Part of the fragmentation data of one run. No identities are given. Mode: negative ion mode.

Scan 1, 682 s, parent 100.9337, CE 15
52.1649   100

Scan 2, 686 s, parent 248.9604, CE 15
233.0890   75; 207.1395   85; 205.1287   34; 205.0099   38; 194.9648   100; 145.0100   36; 133.0659   75; 96.0290   43

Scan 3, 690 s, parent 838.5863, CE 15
838.5883   25; 836.5956   3; 780.0925   3; 779.5652   11; 778.5645   27; 778.5109   3; 777.5627   100; 776.5712   5; 776.5530   11; 700.7094   4; 656.4240   4; 613.0388   3; 567.4997   3; 467.3319   13; 466.3320   9; 449.3279   6; 448.3188   3; 396.2577   2; 378.2501   5; 377.2455   4; 329.2364   5; 328.2374   35; 327.2312   20; 316.9523   3; 309.2198   3; 284.2465   11; 283.2431   17; 229.1991   5

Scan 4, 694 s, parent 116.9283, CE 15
116.9280   100; 99.9278   41; 99.9243   84; 78.0203   100

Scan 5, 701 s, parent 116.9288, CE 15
116.9287   91; 52.4892   100

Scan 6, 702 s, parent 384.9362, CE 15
318.1800   8; 317.1766   100; 317.1049   12; 306.9995   7; 297.9954   12; 288.0521   13; 248.1080   13; 234.0858   8; 225.0209   6; 220.1097   13; 219.1058   12; 206.0566   11; 205.0914   7; 205.0464   7; 180.0480   16; 176.9799   9; 173.0284   10; 171.0795   6; 161.0466   8; 152.0503   8; 137.0252   32; 134.9846   16; 133.0676   39; 116.9280   6; 115.0395   6; 113.0243   13; 112.9870   11; 94.9246   15

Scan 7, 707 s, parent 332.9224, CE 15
313.2539   19; 265.1519   31; 253.0518   100; 249.0386   17; 247.7678   21; 233.9411   37; 231.0706   13; 223.0020   15; 166.0649   17; 125.0607   20; 112.9854   54; 80.0652   28

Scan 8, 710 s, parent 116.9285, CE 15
67.9663   100

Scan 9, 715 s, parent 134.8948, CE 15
99.9251   100; 66.6277   31

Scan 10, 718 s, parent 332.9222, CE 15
306.1482   30; 289.1295   16; 289.0671   13; 266.9977   31; 266.0496   25; 265.1064   14; 265.0454   12; 253.0499   100; 252.0413   18; 247.0969   18; 243.9661   12; 233.9757   27; 219.0699   43; 204.1397   12; 196.0588   20; 177.9213   30; 163.0766   14; 139.0024   25; 121.0303   25; 112.9855   59; 106.9746   11

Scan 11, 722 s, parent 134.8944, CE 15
134.8963   100; 99.9248   43

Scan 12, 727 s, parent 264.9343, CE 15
249.0320   100; 233.0029   47; 222.0695   42; 199.9953   53; 194.9735   54; 186.0337   38; 178.0494   30; 170.1584   40; 166.9561   62; 166.0222   60; 166.0173   54; 165.9780   67; 154.9810   85; 135.0106   27; 130.0503   51; 116.9265   51; 112.0177   84; 99.9258   47; 98.0249   27

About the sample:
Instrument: Waters SYNAPT G2-S
